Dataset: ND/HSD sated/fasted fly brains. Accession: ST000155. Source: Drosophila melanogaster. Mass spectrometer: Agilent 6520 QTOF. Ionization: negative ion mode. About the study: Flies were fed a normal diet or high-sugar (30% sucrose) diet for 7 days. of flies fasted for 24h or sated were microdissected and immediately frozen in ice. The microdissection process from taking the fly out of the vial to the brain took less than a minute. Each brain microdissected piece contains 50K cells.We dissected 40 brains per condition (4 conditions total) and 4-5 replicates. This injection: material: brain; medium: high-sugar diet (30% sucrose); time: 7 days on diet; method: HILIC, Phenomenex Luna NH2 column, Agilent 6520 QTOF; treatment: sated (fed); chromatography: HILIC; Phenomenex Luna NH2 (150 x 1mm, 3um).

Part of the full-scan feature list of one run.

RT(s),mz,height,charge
189,659.512,5.5e4,1
190,657.497,1.3e4,1
192,631.481,2.1e4,1
199,814.592,4.3e3,1
202,786.564,7.7e4,1
202,784.549,5.5e4,1
204,800.544,7.8e4,1
205,798.528,5.4e4,1
205,760.548,6.0e3,1
206,774.527,3.7e4,1
206,796.512,2.5e4,1
206,466.329,1.1e4,1
207,480.308,1.5e4,1
207,794.498,4.7e3,1
208,772.513,4.2e4,1
209,770.499,1.7e4,1
211,478.293,2.9e4,1
212,746.499,5.1e3,1
212,744.526,3.7e3,-
214,476.277,3.3e4,1
215,452.277,1.4e4,1
217,474.262,9.8e3,1
218,450.262,1.7e4,1
219,747.559,6.8e3,1
219,653.301,4.6e3,1
220,421.226,2.8e4,1
220,465.304,4.2e3,-
222,321.210,6.3e3,1
224,485.283,4.7e5,1
224,451.451,9.8e3,1
225,744.544,4.0e3,-
226,437.435,3.9e3,-
227,337.205,4.2e3,-
228,773.534,1.5e4,-
228,307.195,4.5e3,-
229,771.518,3.3e4,-
229,423.420,1.8e4,1
230,769.502,2.0e4,1
231,745.522,3.2e4,-
231,747.522,1.4e4,1
232,293.179,3.6e4,1
232,717.518,1.6e4,1
232,767.486,4.2e3,1
233,250.144,1.7e4,1
233,743.504,1.2e4,-
233,409.404,5.5e3,1
233,744.517,4.9e3,-
234,715.509,4.8e3,-
235,719.497,7.6e3,-
235,353.203,4.4e3,1
235,689.493,4.0e3,1
236,395.389,2.3e4,1
238,309.174,5.8e3,-
238,279.163,4.0e3,1
239,339.199,5.6e4,1
242,381.373,5.8e3,1
243,265.148,5.5e4,1
243,393.374,6.8e3,1
245,367.358,5.2e4,1
246,325.184,1.0e5,1
246,743.538,4.4e3,-
248,499.148,6.3e3,1
249,353.342,5.3e3,1
252,183.011,3.9e3,-
254,311.168,1.1e5,1
255,339.326,4.6e4,1
255,485.133,7.3e3,1
256,653.288,4.1e3,1
260,1040.039,3.4e4,1
260,999.921,1.6e4,-
260,982.993,1.6e4,1
262,297.152,3.7e4,1
262,471.117,3.9e3,1
263,275.168,4.5e3,1
267,311.295,1.9e4,1
269,215.032,4.7e3,-
275,297.279,6.5e3,1
282,365.265,3.9e3,-
283,283.264,7.8e5,1
283,379.251,2.0e4,1
286,130.087,3.5e3,-
289,281.248,1.5e5,1
289,377.234,4.1e3,1
292,864.564,3.9e3,-
293,269.248,3.2e4,1
296,861.546,6.8e4,1
298,881.514,3.5e3,1
299,859.533,1.9e5,1
299,279.233,1.1e5,1
300,267.233,4.1e3,1
301,255.233,4.7e5,1
301,351.220,1.0e4,1
302,857.519,1.6e5,1
303,277.217,3.8e4,1
304,835.531,2.0e4,1
307,855.502,4.1e4,1
307,837.543,4.4e3,-
308,253.217,9.4e4,1
308,1040.040,3.6e4,1
308,119.036,2.2e4,1
308,955.972,2.0e4,1
308,982.995,1.8e4,1
308,999.922,1.7e4,-
308,1001.920,1.6e4,-
309,833.518,4.7e4,1
310,831.502,2.7e4,1
310,853.487,8.9e3,1
312,241.217,1.8e4,1
313,807.502,1.4e4,1
313,829.486,6.9e3,1
315,806.488,4.1e3,-
317,805.487,7.9e3,1
323,227.202,1.3e6,1
323,323.189,3.0e4,1
323,309.204,6.0e3,-
326,447.134,7.3e3,-
329,225.186,6.9e3,-
333,213.185,4.3e3,-
348,401.129,6.7e3,-
349,232.923,4.1e3,-
350,378.089,5.4e3,-
351,1040.040,4.9e4,1
351,119.036,2.5e4,1
351,982.993,2.3e4,1
351,999.922,2.0e4,1
352,379.081,1.6e4,1
356,341.108,5.7e4,-
356,377.085,3.8e4,-
356,199.170,1.6e4,1
356,363.090,6.3e3,-
356,179.056,4.8e3,-
360,342.112,8.5e3,-
364,248.972,4.2e3,-
366,175.043,1.2e4,-
380,1040.041,4.4e4,1
380,805.986,4.2e4,1
380,119.036,2.8e4,1
380,966.998,2.7e4,1
380,966.002,2.7e4,-
380,982.994,2.3e4,1
380,999.923,2.1e4,1
380,705.991,6.4e3,1
394,114.056,8.3e3,-
394,171.138,5.0e3,-
421,157.123,1.3e4,-
436,1040.039,4.3e4,1
436,982.992,2.1e4,1
436,999.920,1.8e4,-
436,1002.922,3.7e3,-
464,1040.038,3.7e4,1
464,982.993,2.1e4,1
464,999.921,2.0e4,1
485,143.107,3.9e3,1
485,232.923,3.7e3,-
493,1040.037,3.3e4,1
493,982.992,2.0e4,1
493,119.036,2.0e4,1
493,999.918,1.9e4,1
522,816.574,5.5e3,1
523,814.559,1.1e4,1
524,812.544,7.0e3,1
528,149.986,6.8e3,-
529,182.012,6.0e4,1
530,810.524,4.3e3,-
533,808.510,9.1e3,1
534,786.528,2.3e5,1
539,784.513,2.4e5,1
539,806.493,8.8e3,1
543,782.497,2.6e5,1
543,804.478,8.5e3,1
545,760.511,3.6e4,1
546,1040.039,1.5e4,1
548,780.482,2.9e5,1
548,802.463,1.0e4,1
549,758.496,5.3e4,1
549,180.066,6.9e3,-
551,778.466,1.6e5,1
551,800.449,6.5e3,1
553,756.481,5.2e4,1
555,754.465,2.2e4,1
556,732.481,6.0e3,1
558,1040.038,1.8e4,1
558,982.995,9.6e3,1
568,232.923,5.4e3,-
570,248.971,4.0e3,-
595,271.003,1.1e4,-
596,124.007,1.3e5,1
596,249.022,3.6e3,-
597,1040.039,2.7e4,1
597,119.036,1.5e4,-
597,982.994,1.5e4,1
597,999.922,1.2e4,-
619,805.985,2.8e4,1
619,1040.039,2.3e4,1
619,982.995,1.3e4,1
628,145.061,3.8e4,1
630,127.051,3.9e3,-
634,127.052,3.9e3,-
635,167.043,8.7e3,1
645,982.995,1.1e4,1
